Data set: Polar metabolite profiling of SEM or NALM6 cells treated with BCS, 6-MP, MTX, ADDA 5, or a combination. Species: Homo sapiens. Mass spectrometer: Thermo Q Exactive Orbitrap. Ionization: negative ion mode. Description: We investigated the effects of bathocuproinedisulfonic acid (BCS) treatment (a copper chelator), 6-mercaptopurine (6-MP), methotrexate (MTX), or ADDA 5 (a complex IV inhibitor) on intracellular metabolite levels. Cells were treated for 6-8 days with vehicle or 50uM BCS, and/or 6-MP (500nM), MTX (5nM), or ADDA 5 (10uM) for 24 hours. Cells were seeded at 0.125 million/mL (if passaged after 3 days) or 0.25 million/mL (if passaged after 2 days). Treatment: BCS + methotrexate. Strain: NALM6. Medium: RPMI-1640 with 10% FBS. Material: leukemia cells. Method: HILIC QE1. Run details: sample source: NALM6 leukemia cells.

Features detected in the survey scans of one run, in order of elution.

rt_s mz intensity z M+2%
18 105.019 1.7e6 - -
32 105.019 1.6e6 - -
48 123.999 1.4e6 1 -
48 197.003 8.8e5 - -
50 213.982 4.3e6 1 4
50 105.019 2.9e6 1 -
50 147.030 2.2e6 - -
50 106.996 1.6e6 1 -
50 115.004 1.2e6 1 -
50 136.041 1.2e6 - -
50 167.989 3.3e5 - -
51 73.017 3.0e6 - -
51 185.987 3.8e5 - -
53 174.017 6.4e5 - -
53 169.008 4.5e5 - -
57 76.988 2.0e6 - -
57 98.025 9.7e5 - -
57 74.025 6.5e5 - -
57 86.025 6.4e5 - -
57 99.020 5.9e5 - -
57 114.020 4.5e5 - -
59 103.004 8.6e5 - -
59 96.009 4.3e5 - -
60 85.004 1.4e6 - -
63 109.041 3.3e6 1 -
63 83.025 3.2e6 1 -
63 122.036 1.2e6 - -
63 134.036 9.9e5 - -
63 136.052 9.7e5 - -
63 91.030 9.0e5 - -
63 111.020 8.3e5 - -
63 125.036 8.0e5 - -
63 107.025 6.9e5 - -
63 123.020 6.4e5 - -
63 121.041 6.3e5 - -
63 92.026 6.2e5 - -
63 123.057 5.9e5 - -
63 95.025 5.9e5 - -
63 145.052 5.4e5 - -
63 108.020 5.3e5 - -
63 110.036 5.1e5 - -
63 152.047 5.0e5 - -
63 97.041 4.5e5 - -
63 113.036 4.5e5 - -
63 118.041 4.3e5 - -
63 150.031 4.2e5 - -
63 131.037 4.1e5 - -
63 93.010 4.1e5 - -
63 82.030 4.0e5 - -
63 162.067 3.9e5 - -
63 139.051 3.7e5 - -
63 187.063 3.4e5 - -
63 111.056 3.3e5 - -
65 138.031 4.1e5 - -
67 88.004 1.3e6 - -
71 131.037 3.5e5 - -
84 163.063 8.1e5 - -
84 124.052 7.2e5 - -
84 130.041 6.6e5 - -
84 120.057 6.6e5 - -
84 105.046 5.0e5 - -
84 150.067 4.3e5 - -
88 83.025 2.6e6 1 -
88 107.045 4.3e5 - -
89 149.047 3.8e5 - -
91 257.982 2.4e6 1 15
91 107.036 2.2e6 - -
91 148.052 1.5e6 - -
91 132.057 1.4e6 - -
91 242.177 1.4e6 1 -
91 166.055 1.1e6 1 -
91 131.037 9.6e5 - -
91 175.063 8.6e5 - -
91 145.052 8.4e5 - -
91 171.068 7.1e5 - -
91 119.025 6.7e5 - -
91 157.052 6.4e5 - -
91 160.052 6.2e5 - -
91 121.052 5.7e5 - -
91 164.047 5.6e5 - -
91 187.063 5.5e5 - -
91 159.068 5.4e5 - -
91 189.078 5.3e5 - -
91 118.005 5.3e5 - -
91 146.036 5.3e5 - -
91 166.062 5.0e5 - -
91 161.047 5.0e5 - -
91 162.067 4.9e5 - -
91 191.058 4.7e5 - -
91 237.125 4.4e5 - -
91 133.041 4.3e5 - -
91 173.047 4.3e5 - -
91 178.062 4.2e5 - -
91 214.074 3.8e5 - -
91 135.020 3.7e5 - -
91 147.068 3.6e5 - -
91 245.972 3.6e5 - -
91 176.047 3.5e5 - -
91 180.042 3.4e5 - -
91 217.043 3.4e5 - -
91 149.036 3.2e5 - -
93 122.968 5.7e5 - -
93 116.960 3.5e5 - -
96 83.025 2.0e6 - -
97 255.233 3.0e6 1 1
97 283.265 1.5e6 - -
97 293.177 1.1e6 - -
97 162.960 4.8e5 - -
97 227.202 3.6e5 1 -
99 80.965 2.2e6 - -
99 100.986 9.6e5 - -
99 95.980 6.5e5 1 -
102 174.017 4.3e5 - -
106 410.997 6.3e5 - -
106 248.974 3.2e5 - -
107 172.958 8.8e5 - -
107 154.948 3.8e5 - -
110 484.306 3.1e6 - -
110 747.520 1.9e6 - -
110 834.531 1.7e6 1 -
110 819.520 1.0e6 - -
110 534.304 9.1e5 - -
110 761.517 4.9e5 - -
110 865.505 3.5e5 - -
110 839.565 3.5e5 - -
110 717.300 3.5e5 - -
110 867.519 3.3e5 1 -
112 473.284 3.3e5 1 -
113 465.305 3.2e5 - -
114 128.035 4.0e6 - -
114 654.304 3.7e6 1 5
114 485.310 7.5e5 - -
114 434.309 7.3e5 1 -
114 626.272 7.0e5 - -
114 863.566 5.2e5 - -
114 862.556 4.4e5 - -
114 456.275 4.4e5 - -
115 325.185 4.9e6 1 -
115 311.169 3.7e6 - -
117 258.008 5.3e6 - -
117 265.148 3.6e6 1 -
118 268.984 7.1e5 - -
118 260.993 4.5e6 - -
118 224.003 3.7e6 - -
118 482.255 3.5e6 2 -
118 279.160 3.0e6 - -
118 241.218 2.8e6 - -
118 883.536 2.8e6 1 -
118 248.080 2.3e6 2 -
118 284.260 2.0e6 - -
118 305.019 2.0e6 - -
118 179.017 1.9e6 - -
118 303.233 1.8e6 1 -
118 810.530 1.7e6 1 -
118 297.154 1.6e6 - -
118 290.991 1.5e6 - -
118 748.527 1.3e6 1 -
118 764.525 1.3e6 - -
118 154.997 1.3e6 - -
118 786.531 1.2e6 - -
118 226.009 1.2e6 - -
118 750.546 9.9e5 - -
118 107.991 9.9e5 - -
118 861.551 9.2e5 - -
118 813.551 8.6e5 - -
118 868.983 8.5e5 - -
118 150.015 8.3e5 - -
118 768.553 8.0e5 - -
118 288.016 7.3e5 - -
118 214.000 6.5e5 - -
118 396.961 4.8e5 - -
118 182.028 4.7e5 - -
118 481.247 4.5e5 - -
118 229.987 3.4e5 - -
120 447.135 5.5e6 1 -
120 281.249 4.3e6 1 -
120 259.985 3.4e6 - -
120 262.988 4.8e5 - -
120 180.013 5.5e6 - -
120 227.202 5.3e6 1 -
120 199.171 5.1e6 - -
120 391.025 4.9e6 1 58
120 798.251 4.7e6 1 -
120 456.975 4.2e6 1 41
120 485.993 4.2e6 1 -
120 210.041 3.9e6 - -
120 410.002 3.8e6 - -
120 123.999 3.7e6 - -
120 341.061 3.5e6 - -
120 394.007 3.3e6 - -
120 239.129 3.3e6 - -
120 766.542 3.1e6 - -
120 349.978 2.8e6 - -
120 388.061 2.8e6 - -
120 815.030 2.7e6 1 -
120 185.969 2.5e6 - -
120 506.979 2.4e6 1 -
120 94.114 2.2e6 - -
120 212.003 2.1e6 - -
120 269.249 2.0e6 - -
